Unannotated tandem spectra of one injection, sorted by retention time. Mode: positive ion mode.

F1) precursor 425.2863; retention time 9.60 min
mz = [425.287,197.010,324.321,229.003,232.992,135.117,223.109,247.009,423.211,255.160,213.009,266.079,210.152,315.122,362.158,209.083,388.203,365.189];
height = [100.0,5.8,4.9,4.8,4.3,3.8,3.4,3.0,2.9,2.9,2.9,2.8,2.5,2.4,2.4,2.1,2.1,2.0];

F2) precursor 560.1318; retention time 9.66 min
mz = [560.132,227.043,225.063,302.062,287.009,359.068,300.063,288.010,226.047,299.065,357.067,301.062,358.065,228.043,224.065,223.065,285.009,356.071];
height = [100.0,16.1,12.4,11.8,10.3,9.6,9.3,9.1,9.0,8.9,8.6,8.0,7.8,7.7,6.8,6.7,5.0,4.5];

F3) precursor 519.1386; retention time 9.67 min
mz = [299.061,167.055,300.064,344.975,225.041,239.091,168.056,326.963,345.973,281.049,360.031,301.059,346.994,517.383,147.064,149.046,236.958,223.068];
height = [100.0,61.0,31.9,25.5,14.4,13.8,13.0,12.5,11.9,10.7,10.0,7.9,6.7,6.5,6.1,6.0,5.8,4.5];

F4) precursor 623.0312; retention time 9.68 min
mz = [623.030,540.005,477.989,558.016,393.971,475.993,455.986,331.952,413.976,541.006,415.972,351.960,457.980,289.941,478.988,291.940,353.959,269.934];
height = [100.0,88.1,34.5,30.8,19.0,18.6,14.6,11.7,11.2,10.8,9.8,7.1,6.4,6.3,4.7,4.3,4.3,4.0];

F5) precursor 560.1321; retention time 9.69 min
mz = [560.135,227.043,301.058,225.048,358.070,228.040,300.068,223.068,287.014,226.043,357.075,224.074,229.050,303.051,239.140,286.007,359.076,285.015];
height = [100.0,32.7,20.0,19.4,12.6,11.2,11.1,9.8,9.3,8.8,8.4,7.1,7.0,6.5,5.4,5.4,5.1,4.6];

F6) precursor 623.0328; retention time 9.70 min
mz = [540.004,623.032,477.988,558.015,475.992,393.968,455.987,415.970,413.975,331.952,541.006,351.959,457.982,289.942,478.988,353.957,329.957,373.961];
height = [100.0,91.7,40.2,31.3,22.9,22.5,19.2,15.0,14.8,12.3,12.2,7.8,6.2,5.9,5.3,5.1,4.7,4.6];

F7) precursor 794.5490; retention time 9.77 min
mz = [607.390,551.328,663.456,495.264,496.273,608.398,552.332,664.460,132.102,553.342,439.195,609.398,497.275,130.088,665.477,440.194,311.115,131.117];
height = [100.0,84.8,84.4,61.8,38.8,37.5,27.1,25.5,20.7,7.2,7.1,5.7,5.5,5.3,4.9,3.1,2.3,2.2];

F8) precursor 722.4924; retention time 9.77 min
mz = [685.440,495.267,551.330,607.398,552.336,496.269,663.457,608.398,439.204,664.460,497.271,440.200,553.346,665.470,686.427,609.428,609.396,383.140];
height = [100.0,88.5,79.6,64.1,31.5,31.1,29.7,25.7,22.7,16.0,6.7,6.2,5.8,4.4,4.3,3.8,3.8,2.6];

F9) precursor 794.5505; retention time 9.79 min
mz = [551.330,607.394,495.266,663.456,608.397,552.328,664.458,132.102,496.272,439.203,665.465,553.338,609.390,130.090,136.063,497.255,383.144,666.458];
height = [100.0,94.4,64.1,59.1,33.3,32.8,30.5,24.2,15.3,9.8,8.7,8.1,5.0,2.9,2.8,2.6,2.0,2.0];

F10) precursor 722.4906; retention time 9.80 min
mz = [685.450,551.341,495.277,607.403,663.462,552.345,496.281,608.406,664.471,439.215,609.411,553.345,440.215,686.462,497.283,665.479,383.143,551.467];
height = [100.0,97.8,94.9,69.3,37.9,36.3,30.6,25.9,18.2,15.2,6.7,6.2,6.0,5.4,4.7,4.7,2.5,2.2];

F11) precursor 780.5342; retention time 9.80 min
mz = [607.402,495.274,551.334,663.460,664.468,608.402,552.339,496.274,118.085,439.205,665.467,609.409,553.346,607.334,117.074,116.074,497.260,440.201];
height = [100.0,83.2,80.9,67.7,34.8,33.2,32.2,31.3,26.7,15.7,8.6,8.2,7.6,7.1,4.8,4.8,4.8,4.7];

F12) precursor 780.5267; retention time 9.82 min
mz = [551.326,495.271,607.398,663.442,608.396,664.453,552.344,118.087,496.274,609.410,439.204,439.233,665.442,497.258,116.065,553.354,115.082,553.328];
height = [100.0,83.4,73.8,46.1,40.7,34.1,29.5,25.6,21.4,11.4,7.3,6.8,6.7,6.4,5.2,4.8,4.4,4.3];

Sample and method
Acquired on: maXis
Study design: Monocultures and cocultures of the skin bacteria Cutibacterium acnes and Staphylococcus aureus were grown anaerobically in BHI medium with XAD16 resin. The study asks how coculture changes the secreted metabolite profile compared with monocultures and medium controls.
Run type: blank
Method: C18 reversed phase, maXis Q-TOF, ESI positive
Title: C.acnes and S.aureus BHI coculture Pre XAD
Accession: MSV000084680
